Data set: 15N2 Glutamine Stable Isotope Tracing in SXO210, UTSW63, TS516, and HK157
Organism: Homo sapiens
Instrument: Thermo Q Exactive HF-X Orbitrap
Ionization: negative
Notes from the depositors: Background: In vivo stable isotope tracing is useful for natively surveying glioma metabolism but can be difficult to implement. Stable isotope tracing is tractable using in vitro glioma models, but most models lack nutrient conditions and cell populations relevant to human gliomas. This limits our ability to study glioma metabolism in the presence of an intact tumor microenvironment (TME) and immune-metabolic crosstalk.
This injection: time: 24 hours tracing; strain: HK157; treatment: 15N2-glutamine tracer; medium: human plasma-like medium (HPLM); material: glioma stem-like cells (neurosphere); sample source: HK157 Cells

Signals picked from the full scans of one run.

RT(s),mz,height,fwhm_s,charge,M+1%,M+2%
729,118.927,3.1e5,25,-,-,-
729,274.880,1.6e5,29,1,25,-
729,278.981,1.3e5,40,-,-,-
729,194.901,9.1e4,23,-,-,-
729,194.900,8.4e4,20,-,-,-
729,194.914,3.7e4,21,-,-,-
730,136.891,1.5e5,20,-,-,-
730,176.010,1.4e5,109,-,-,-
730,216.853,7.4e4,16,-,-,-
730,138.910,6.3e4,21,-,-,-
730,220.913,4.8e4,16,-,-,-
730,290.894,3.9e4,28,-,-,-
732,273.883,4.4e5,36,1,11,9
732,176.895,9.1e4,19,-,-,-
732,116.925,9.1e4,21,-,-,-
732,316.890,6.2e4,23,-,-,-
732,109.041,4.7e4,28,-,-,-
732,440.883,4.3e4,33,-,-,-
732,185.082,3.8e4,11,-,-,-
732,116.921,3.7e4,13,-,-,-
733,192.911,5.9e5,30,-,-,-
733,116.905,2.3e5,18,-,-,-
733,270.888,1.2e5,28,-,-,-
734,135.894,5.7e4,21,-,-,-
734,115.920,4.9e4,59,-,-,-
734,368.976,3.7e4,8,-,-,-
735,350.860,2.8e5,43,-,-,-
735,384.834,5.9e4,26,-,-,-
735,384.986,5.3e4,116,-,-,-
735,116.921,4.3e4,8,-,-,-
735,282.957,3.9e4,76,-,-,-
735,428.837,3.9e4,44,-,-,-
735,73.018,3.8e4,19,-,-,-
735,194.890,3.7e4,18,-,-,-
736,116.952,1.8e5,12,-,-,-
736,116.905,1.7e5,23,-,-,-
736,194.957,1.5e5,20,-,-,-
736,194.856,1.3e5,25,-,-,-
736,158.989,6.4e4,114,-,-,-
736,270.942,3.7e4,134,-,-,-
736,101.080,3.6e4,87,-,-,-
737,197.903,5.6e4,30,-,-,-
737,116.936,4.2e4,18,-,-,-
740,116.931,8.1e4,8,-,-,-
741,168.949,1.0e5,26,-,-,-
741,168.993,4.0e4,25,-,-,-
741,105.019,3.7e4,19,-,-,-
742,223.020,9.5e4,240,-,-,-
743,168.993,5.9e4,42,-,-,-
744,312.911,4.6e4,11,-,-,-
746,140.986,4.8e4,13,-,-,-
747,168.985,8.6e4,13,-,-,-
748,169.030,1.2e5,9,-,-,-
748,385.111,7.1e4,109,-,-,-
749,112.937,5.0e4,7,-,-,-
749,378.880,3.8e4,11,-,-,-
750,116.931,4.3e4,23,-,-,-
751,384.960,7.3e4,28,-,-,-
753,141.048,4.8e4,102,-,-,-
755,408.891,4.3e4,14,-,-,-
756,194.909,1.1e5,23,-,-,-
757,119.011,4.5e4,27,-,-,-
757,372.878,4.1e4,76,-,-,-
764,384.835,5.6e4,25,-,-,-
764,116.952,5.1e4,72,-,-,-
767,145.050,4.2e4,16,-,-,-
768,204.005,6.0e5,15,-,-,-
768,160.015,4.1e5,15,1,9,-
768,535.996,4.3e4,9,-,-,-
769,117.009,9.2e4,15,-,-,-
769,164.011,5.8e4,23,-,-,-
769,385.114,5.5e4,20,-,-,-
769,395.974,5.0e4,13,-,-,-
769,146.046,4.7e4,19,-,-,-
769,237.091,4.4e4,33,-,-,-
770,240.051,7.5e5,9,1,9,-
770,342.044,7.0e5,9,1,13,-
770,110.025,5.5e5,9,-,-,-
770,358.018,3.0e5,10,1,16,-
770,303.049,2.4e5,8,1,16,-
770,364.026,2.0e5,12,1,13,-
770,159.527,1.2e5,12,-,-,-
770,401.982,1.1e5,13,1,18,-
770,343.041,8.6e4,10,-,-,-
770,419.987,7.4e4,7,-,-,-
770,461.990,6.4e4,8,-,-,-
770,417.956,6.4e4,15,-,-,-
770,499.959,5.3e4,7,-,-,-
770,483.985,5.1e4,13,-,-,-
770,366.002,5.0e4,12,-,-,-
770,499.946,3.7e4,7,-,-,-
770,359.015,3.7e4,10,-,-,-
771,321.059,4.0e5,9,-,-,-
771,111.009,2.2e5,13,-,-,-
771,380.000,2.1e5,10,-,-,-
771,284.041,1.3e5,8,-,-,-
771,241.048,1.0e5,9,-,-,-
771,216.051,9.6e4,8,-,-,-
771,196.061,8.4e4,9,-,-,-
771,440.008,8.2e4,13,-,-,-
771,111.022,6.6e4,8,-,-,-
771,194.902,6.0e4,9,-,-,-
771,205.008,4.7e4,16,-,-,-
771,477.964,4.5e4,12,-,-,-
771,424.036,4.3e4,8,-,-,-
772,224.857,7.2e4,42,-,-,-
772,484.879,7.2e4,16,-,-,-
772,386.008,6.7e4,14,-,-,-
772,132.030,6.1e4,21,-,-,-
772,389.891,5.9e4,63,-,-,-
772,494.866,5.5e4,60,-,-,-
772,294.993,4.7e4,13,-,-,-
772,483.972,3.7e4,13,-,-,-
774,311.168,8.0e4,120,-,-,-
774,510.876,6.5e4,57,-,-,-
774,227.913,5.4e4,28,-,-,-
774,191.023,4.3e4,8,-,-,-
775,208.934,4.3e5,130,-,-,-
776,168.985,8.7e4,47,-,-,-
776,309.170,5.3e4,76,-,-,-
777,145.098,4.2e5,19,-,-,-
777,384.960,7.6e4,9,-,-,-
778,136.943,1.8e5,29,-,-,-
778,210.931,1.8e5,123,-,-,-
778,227.101,1.5e5,19,-,-,-
778,110.940,1.1e5,36,-,-,-
778,325.161,6.1e4,14,-,-,-
778,203.057,3.5e4,20,-,-,-
779,432.898,4.0e4,20,-,-,-
781,211.939,5.1e4,20,-,-,-
781,99.009,4.1e4,16,-,-,-
782,367.052,3.5e4,15,-,-,-
783,136.015,6.7e5,110,-,-,-
783,209.934,5.6e4,46,-,-,-
784,156.991,7.0e5,35,-,-,-
784,117.055,3.6e4,9,-,-,-
784,292.946,3.6e4,77,-,-,-
785,142.929,1.0e5,32,-,-,-
785,313.931,7.5e4,25,-,-,-
785,105.019,4.8e4,12,-,-,-
785,96.977,4.0e4,12,-,-,-
786,134.047,6.4e4,242,-,-,-
791,103.040,3.7e4,84,-,-,-
791,73.041,3.7e4,75,-,-,-
792,194.904,6.0e4,13,-,-,-
793,384.960,6.7e4,11,-,-,-
796,452.884,4.4e4,28,-,-,-
798,216.036,4.7e4,83,-,-,-
798,96.977,3.6e4,33,-,-,-
799,214.926,4.3e4,98,-,-,-
799,116.905,4.2e4,60,-,-,-
799,384.957,3.9e4,13,-,-,-
800,224.856,6.2e4,11,-,-,-
800,368.919,4.4e4,33,-,-,-
800,119.011,4.1e4,25,-,-,-
802,115.921,3.9e4,22,-,-,-
802,156.994,3.7e4,36,-,-,-
803,217.029,1.9e5,43,-,-,-
804,94.982,4.6e4,8,-,-,-
806,370.881,2.5e5,193,-,-,-
806,392.917,1.2e5,130,-,-,-
806,448.871,5.9e4,58,-,-,-
806,384.986,4.5e4,26,-,-,-
806,360.989,3.6e4,96,-,-,-
809,255.107,8.5e4,23,-,-,-
809,142.996,5.9e4,123,-,-,-
809,119.059,4.7e4,42,-,-,-
811,474.866,1.1e5,141,1,26,-
811,131.082,8.9e4,19,-,-,-
811,196.904,5.6e4,12,-,-,-
812,550.861,7.0e4,67,-,-,-
812,134.046,5.3e4,41,-,-,-
813,173.104,3.4e5,21,-,-,-
813,490.840,8.1e4,130,-,-,-
813,168.985,7.6e4,29,-,-,-
813,412.863,6.4e4,55,-,-,-
813,194.910,5.1e4,61,-,-,-
813,392.863,3.7e4,68,-,-,-
814,388.892,2.7e5,179,-,-,-
816,87.045,5.4e5,69,1,3,-
816,488.905,4.6e4,49,-,-,-
818,238.891,1.7e5,13,-,-,-
818,260.873,4.1e4,12,-,-,-
818,456.857,3.8e4,26,-,-,-
818,352.883,3.7e4,104,-,-,-
819,141.020,3.8e4,85,-,-,-
820,168.993,4.8e4,22,-,-,-
821,156.991,7.2e5,14,-,-,-
821,274.947,6.9e4,101,-,-,-
821,120.972,6.5e4,95,-,-,-
823,168.948,9.8e4,23,-,-,-
823,288.909,5.2e4,25,-,-,-
823,162.983,4.6e4,40,-,-,-
824,154.960,2.3e5,138,-,-,-
824,119.037,4.3e4,15,-,-,-
825,94.993,5.4e5,111,-,-,-
825,172.970,3.6e5,147,-,-,-
825,384.987,4.3e4,21,-,-,-
827,572.843,9.7e4,171,-,-,-
827,588.817,4.4e4,53,-,-,-
828,327.181,5.8e4,104,-,-,-
830,140.986,5.1e4,42,-,-,-
831,396.889,5.9e4,98,-,-,-
831,385.113,5.7e4,61,-,-,-
831,252.944,4.8e4,84,-,-,-
832,76.970,1.2e5,19,-,-,-
832,370.935,6.7e4,90,-,-,-
832,119.011,4.8e4,22,-,-,-
833,566.840,4.6e4,62,-,-,-
833,305.023,4.4e4,109,-,-,-
835,310.914,2.6e5,164,-,-,-
835,194.909,4.2e4,9,-,-,-
835,73.018,3.6e4,57,-,-,-
837,217.030,2.0e5,39,-,-,-
837,292.904,5.8e4,61,-,-,-
837,178.972,4.4e4,26,-,-,-
837,236.105,3.9e4,85,-,-,-
838,332.951,5.2e4,85,-,-,-
839,99.007,3.8e5,5,-,-,-
839,286.912,9.5e4,101,-,-,-
840,408.906,5.5e4,29,-,-,-
840,384.986,4.2e4,13,-,-,-
841,168.949,9.0e4,29,-,-,-
841,168.993,4.9e4,27,-,-,-
841,196.904,3.9e4,21,-,-,-
844,120.038,1.3e5,110,-,-,-
844,171.066,3.8e4,49,-,-,-
845,168.993,4.5e4,27,-,-,-
847,139.007,5.3e4,96,-,-,-
847,194.910,4.8e4,13,-,-,-
847,118.009,3.8e4,110,-,-,-
848,251.947,6.4e4,126,-,-,-
848,311.914,5.3e4,91,-,-,-
848,276.943,3.9e4,116,-,-,-
850,164.011,5.1e4,26,-,-,-
851,122.024,8.0e4,110,-,-,-
851,224.855,6.1e4,9,-,-,-
851,534.887,5.9e4,98,-,-,-
852,156.991,7.0e5,21,-,-,-
852,470.894,1.0e5,97,-,-,-
852,430.860,6.3e4,62,-,-,-
852,354.921,3.5e4,63,-,-,-
853,410.928,6.8e4,105,-,-,-
853,526.848,5.4e4,89,-,-,-
853,140.986,4.7e4,12,-,-,-
853,390.888,4.1e4,110,-,-,-
854,352.925,1.4e5,97,-,-,-
855,256.991,3.5e5,146,-,-,-
855,371.880,5.3e4,94,-,-,-
855,119.059,4.7e4,57,-,-,-
857,263.035,6.7e4,88,-,-,-
857,224.858,3.7e4,5,-,-,-
858,99.006,5.2e5,29,-,-,-
858,214.981,3.9e5,153,-,-,-
858,135.945,3.2e5,207,-,-,-
858,222.028,1.0e5,89,-,-,-
858,299.002,5.7e4,133,-,-,-
858,120.035,3.7e4,20,-,-,-
858,154.966,3.6e4,22,-,-,-
859,156.991,7.1e5,14,-,-,-
859,556.869,9.0e4,97,-,-,-
859,155.004,8.9e4,68,-,-,-
859,454.873,5.9e4,94,-,-,-
859,410.987,3.9e4,34,-,-,-
860,330.921,1.4e5,144,-,-,-
860,184.938,5.0e4,88,-,-,-
861,168.949,7.9e4,21,-,-,-
861,127.015,7.5e4,156,-,-,-
862,124.040,7.3e4,190,-,-,-
862,141.020,3.6e4,11,-,-,-
864,179.021,4.8e4,11,-,-,-
864,237.124,3.7e4,56,-,-,-
865,194.910,4.9e4,13,-,-,-
865,179.009,4.0e4,61,-,-,-
866,250.947,5.6e5,158,-,-,-
866,292.958,2.4e5,102,-,-,-
866,329.924,1.7e5,151,1,22,-
866,196.970,1.1e5,123,-,-,-
866,438.899,8.6e4,85,-,-,-
866,434.928,6.8e4,98,-,-,-
866,178.972,5.1e4,8,-,-,-
869,238.993,5.7e4,83,-,-,-
869,334.969,4.6e4,8,-,-,-
869,185.118,3.7e4,41,-,-,-
871,94.993,4.6e5,6,-,-,-
871,99.009,4.7e4,9,-,-,-
873,169.992,4.7e5,5,-,-,-
874,168.947,1.6e5,6,-,-,-
877,384.951,9.9e4,5,-,-,-
881,224.854,1.5e5,6,-,-,-
881,385.833,6.2e4,18,-,-,-
885,384.950,1.7e5,10,-,-,-
885,235.047,9.5e4,12,-,-,-
885,78.919,9.1e4,17,-,-,-
885,102.064,5.0e4,12,-,-,-
887,168.977,4.9e5,7,-,-,-
887,76.988,4.3e5,13,-,-,-
887,270.078,1.4e5,14,-,-,-
887,362.970,1.1e5,17,-,-,-
887,149.009,1.1e5,13,-,-,-
887,116.997,9.7e4,12,-,-,-
887,386.117,9.3e4,19,-,-,-
887,85.004,8.4e4,13,-,-,-
887,72.993,7.6e4,7,-,-,-
887,75.009,6.7e4,16,-,-,-
887,197.059,6.5e4,14,-,-,-
887,71.014,6.5e4,8,-,-,-
887,84.009,6.2e4,22,-,-,-
887,146.987,5.7e4,9,-,-,-
887,77.591,3.9e4,18,-,-,-
887,115.040,3.9e4,16,-,-,-
888,196.059,5.9e5,17,-,-,-
888,240.059,5.1e5,13,-,-,-
888,196.984,4.7e5,13,-,-,-
888,169.002,3.8e5,8,-,-,-
888,96.244,3.3e5,18,-,-,-
888,126.017,2.9e5,13,-,-,-
888,91.022,2.4e5,17,-,-,-
888,225.025,2.3e5,17,-,-,-
888,237.080,2.2e5,9,-,-,-
888,313.078,2.1e5,12,-,-,-
888,96.245,2.1e5,17,-,-,-
888,402.084,1.4e5,8,-,-,-
888,334.974,8.5e4,17,-,-,-
888,168.414,5.1e4,13,-,-,-
888,169.567,4.8e4,16,-,-,-
889,165.041,3.3e5,14,-,-,-
889,169.000,3.0e5,7,-,-,-
889,168.995,2.8e5,14,-,-,-
889,224.855,2.2e5,11,-,-,-
889,400.966,1.9e5,11,-,-,-
889,297.047,1.1e5,12,-,-,-
889,73.017,8.0e4,16,-,-,-
890,384.942,1.4e5,8,-,-,-
890,93.018,8.7e4,11,-,-,-
890,77.647,4.0e4,13,-,-,-
892,385.031,6.6e4,34,-,-,-
901,119.035,1.4e5,20,-,-,-
901,346.974,7.2e4,17,-,-,-
901,235.049,6.6e4,6,-,-,-
901,117.019,5.2e4,6,-,-,-
901,221.049,4.5e4,16,-,-,-
901,383.934,4.5e4,11,-,-,-
901,386.958,4.2e4,19,-,-,-
902,80.917,9.8e4,8,-,-,-
902,129.092,4.3e4,13,-,-,-
903,76.988,5.3e5,5,-,-,-
903,385.010,2.5e5,8,-,-,-
903,224.855,1.9e5,25,-,-,-
903,85.004,7.6e4,12,-,-,-
903,384.909,6.8e4,41,-,-,-
903,74.991,6.5e4,6,-,-,-
904,224.028,4.1e5,13,-,-,-
904,297.047,1.2e5,7,-,-,-
904,75.962,9.5e4,9,-,-,-
904,300.891,6.9e4,17,-,-,-
904,96.495,3.7e4,10,-,-,-
905,224.031,1.3e5,13,-,-,-
905,385.002,1.2e5,14,-,-,-
905,234.913,6.9e4,10,-,-,-
909,168.950,3.1e5,5,-,-,-
909,384.836,2.4e5,5,-,-,-
912,169.031,4.5e5,7,-,-,-
914,109.040,3.9e4,12,-,-,-
914,146.987,3.7e4,7,-,-,-
915,385.021,6.0e4,9,-,-,-
918,96.977,8.9e4,9,-,-,-
918,385.989,3.8e4,8,-,-,-
920,385.023,6.4e4,8,-,-,-
923,384.835,3.7e5,13,-,-,-
924,76.970,6.0e5,14,-,-,-
925,102.064,1.0e5,8,-,-,-
926,167.020,1.3e5,13,-,-,-
926,84.009,1.1e5,12,-,-,-
926,88.040,6.5e4,12,-,-,-
926,101.058,4.8e4,17,-,-,-
926,131.035,4.5e4,9,-,-,-
927,165.986,5.1e5,7,-,-,-
927,196.984,3.1e5,6,-,-,-
927,384.994,2.2e5,9,-,-,-
927,224.028,1.9e5,5,-,-,-
927,240.059,1.7e5,7,-,-,-
927,196.059,1.5e5,7,-,-,-
927,224.856,1.5e5,14,-,-,-
927,92.011,1.3e5,7,-,-,-
927,313.078,1.0e5,8,-,-,-
927,143.071,5.2e4,12,-,-,-
927,85.029,5.0e4,20,-,-,-
927,77.637,4.3e4,17,-,-,-
929,385.011,2.3e5,12,-,-,-
929,98.025,2.0e5,8,-,-,-
929,242.985,1.6e5,17,-,-,-
929,124.999,1.4e5,10,-,-,-
929,134.036,1.2e5,8,-,-,-
929,400.966,1.1e5,10,-,-,-
929,76.988,1.1e5,7,-,-,-
929,149.009,9.8e4,9,-,-,-
929,164.011,8.8e4,10,-,-,-
929,132.056,8.5e4,8,-,-,-
929,114.980,6.2e4,7,-,-,-
